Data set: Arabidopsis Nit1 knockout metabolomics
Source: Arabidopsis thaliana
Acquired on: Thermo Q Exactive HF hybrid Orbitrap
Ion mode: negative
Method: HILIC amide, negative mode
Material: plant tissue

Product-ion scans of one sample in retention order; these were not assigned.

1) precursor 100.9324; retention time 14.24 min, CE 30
strong (>30%): 100.9324
medium (5-30%): 73.0283
weak (<5%): 59.0128

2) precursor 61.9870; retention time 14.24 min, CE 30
strong (>30%): 61.9870

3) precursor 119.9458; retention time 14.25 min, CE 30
strong (>30%): 61.9871
weak (<5%): 57.8749 60.0880

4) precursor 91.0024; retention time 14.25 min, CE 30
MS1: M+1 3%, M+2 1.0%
strong (>30%): 70.8974 77.5200

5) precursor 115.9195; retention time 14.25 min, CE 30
strong (>30%): 115.9195
medium (5-30%): 65.9732 96.9102

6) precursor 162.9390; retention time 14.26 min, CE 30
strong (>30%): 61.9870
medium (5-30%): 116.9196

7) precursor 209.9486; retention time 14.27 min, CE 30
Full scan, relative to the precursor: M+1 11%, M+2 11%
strong (>30%): 61.9870 209.9487

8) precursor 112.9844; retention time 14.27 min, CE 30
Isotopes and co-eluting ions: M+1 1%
strong (>30%): 68.3922 68.8145 68.9944 82.4914

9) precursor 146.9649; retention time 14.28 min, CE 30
strong (>30%): 61.9870

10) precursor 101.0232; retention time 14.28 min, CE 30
strong (>30%): 73.0281

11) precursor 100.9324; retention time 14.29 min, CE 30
strong (>30%): 100.9323
medium (5-30%): 73.0282
weak (<5%): 71.0127 81.9060

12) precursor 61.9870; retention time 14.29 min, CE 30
strong (>30%): 61.9870

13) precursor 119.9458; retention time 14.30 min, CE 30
strong (>30%): 61.9870
weak (<5%): 90.9723 91.1288 94.0366

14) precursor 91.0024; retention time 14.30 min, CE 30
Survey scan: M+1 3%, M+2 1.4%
strong (>30%): 55.6658 76.6968 88.8926

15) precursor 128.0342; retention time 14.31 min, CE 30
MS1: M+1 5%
strong (>30%): 128.0342
weak (<5%): 76.8582

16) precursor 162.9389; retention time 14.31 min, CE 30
strong (>30%): 61.9870
weak (<5%): 116.9197

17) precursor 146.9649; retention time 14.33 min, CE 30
strong (>30%): 61.9870

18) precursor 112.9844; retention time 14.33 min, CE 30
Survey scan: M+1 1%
strong (>30%): 57.4593 68.9944 89.2187

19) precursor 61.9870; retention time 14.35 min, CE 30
strong (>30%): 61.9870

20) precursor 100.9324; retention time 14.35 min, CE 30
strong (>30%): 100.9324
weak (<5%): 59.0124 73.0281

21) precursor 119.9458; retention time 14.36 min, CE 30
strong (>30%): 61.9870
weak (<5%): 51.9678 60.2957 75.4620 77.6637 80.2613

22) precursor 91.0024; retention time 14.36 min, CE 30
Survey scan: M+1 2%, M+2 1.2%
strong (>30%): 54.7702 68.8150

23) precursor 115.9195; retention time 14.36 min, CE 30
strong (>30%): 115.9197
medium (5-30%): 70.0680 91.9368 110.0491

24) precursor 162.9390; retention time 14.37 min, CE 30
strong (>30%): 61.9870
weak (<5%): 116.9196

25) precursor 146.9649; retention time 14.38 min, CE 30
strong (>30%): 61.9870

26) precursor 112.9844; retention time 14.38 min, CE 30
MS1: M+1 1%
strong (>30%): 80.5110 81.9216 85.4319 96.0872 98.9889 108.8314

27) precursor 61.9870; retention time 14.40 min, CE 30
strong (>30%): 61.9870

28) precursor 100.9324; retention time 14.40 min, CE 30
strong (>30%): 100.9324
weak (<5%): 59.0125 71.0127 73.0283

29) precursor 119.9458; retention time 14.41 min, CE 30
strong (>30%): 61.9870
weak (<5%): 56.1849 56.2022 66.0702 94.4629

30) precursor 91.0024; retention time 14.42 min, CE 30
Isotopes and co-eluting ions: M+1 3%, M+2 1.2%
strong (>30%): 50.7204 70.8980 82.7244 84.5633

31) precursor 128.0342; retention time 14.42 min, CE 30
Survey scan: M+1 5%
strong (>30%): 128.0341
weak (<5%): 126.4060

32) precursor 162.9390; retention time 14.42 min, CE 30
strong (>30%): 61.9870
medium (5-30%): 116.9197

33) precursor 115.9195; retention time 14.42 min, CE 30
strong (>30%): 115.9198
medium (5-30%): 95.8787 112.9576

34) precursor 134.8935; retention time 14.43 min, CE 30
strong (>30%): 134.8936
weak (<5%): 75.2648

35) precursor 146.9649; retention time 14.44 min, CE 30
strong (>30%): 61.9870

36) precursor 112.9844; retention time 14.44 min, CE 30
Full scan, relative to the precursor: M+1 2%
strong (>30%): 50.8944 57.9020 58.0068 65.9001 67.0677 72.0871 80.9238 81.0986 85.0996 93.1229 94.1324 99.9454 106.8600

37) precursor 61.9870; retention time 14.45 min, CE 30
strong (>30%): 61.9870

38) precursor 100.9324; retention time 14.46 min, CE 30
strong (>30%): 100.9324
weak (<5%): 73.0280

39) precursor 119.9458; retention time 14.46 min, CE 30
strong (>30%): 61.9870
weak (<5%): 96.5188 107.6445

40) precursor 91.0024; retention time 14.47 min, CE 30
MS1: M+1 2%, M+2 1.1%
strong (>30%): 50.8194 53.7617 58.6828 63.4931 71.5696 79.6585 81.7355

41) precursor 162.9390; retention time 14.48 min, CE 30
strong (>30%): 61.9870
weak (<5%): 116.9197

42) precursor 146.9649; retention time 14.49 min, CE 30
strong (>30%): 61.9870

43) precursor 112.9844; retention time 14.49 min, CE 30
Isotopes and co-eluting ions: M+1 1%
strong (>30%): 71.9898 74.4561 81.6279 82.6899 85.0860 87.2054

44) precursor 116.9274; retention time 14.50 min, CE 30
strong (>30%): 116.9274
medium (5-30%): 99.9245
weak (<5%): 73.0280

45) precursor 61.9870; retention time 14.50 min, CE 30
strong (>30%): 61.9870

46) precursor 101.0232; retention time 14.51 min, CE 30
strong (>30%): 59.0124 73.0282 89.0749 101.0229

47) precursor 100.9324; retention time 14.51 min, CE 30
strong (>30%): 100.9323
weak (<5%): 71.1018 73.0280 87.8969

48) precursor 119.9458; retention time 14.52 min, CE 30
strong (>30%): 61.9870
weak (<5%): 88.9458

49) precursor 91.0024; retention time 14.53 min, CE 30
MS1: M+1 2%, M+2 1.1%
strong (>30%): 65.8853 67.3262 71.6049 74.8317 81.8602 85.7777 88.0138

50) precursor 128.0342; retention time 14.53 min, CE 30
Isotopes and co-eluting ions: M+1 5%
strong (>30%): 128.0341
weak (<5%): 53.9981 82.0284 86.9047 125.9583

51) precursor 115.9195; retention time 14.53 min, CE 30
strong (>30%): 115.9197
medium (5-30%): 106.8513

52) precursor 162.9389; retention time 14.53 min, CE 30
strong (>30%): 61.9870
weak (<5%): 116.9197

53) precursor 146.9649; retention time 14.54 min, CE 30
strong (>30%): 61.9870

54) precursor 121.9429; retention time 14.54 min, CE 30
strong (>30%): 61.9870
medium (5-30%): 56.0780 94.0283

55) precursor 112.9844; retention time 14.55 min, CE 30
strong (>30%): 74.6163 80.7310 82.8233 88.4658

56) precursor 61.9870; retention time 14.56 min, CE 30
strong (>30%): 61.9870

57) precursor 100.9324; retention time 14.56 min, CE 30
strong (>30%): 100.9324
weak (<5%): 58.9738 59.0125 59.0417 62.9209 62.9625 73.0280

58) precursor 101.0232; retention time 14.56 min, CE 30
strong (>30%): 59.0126 73.0281 101.0229
medium (5-30%): 66.0402 74.0843

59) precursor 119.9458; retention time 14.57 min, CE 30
strong (>30%): 61.9870
weak (<5%): 95.5338

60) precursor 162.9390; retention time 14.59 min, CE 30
strong (>30%): 61.9870
weak (<5%): 116.9198
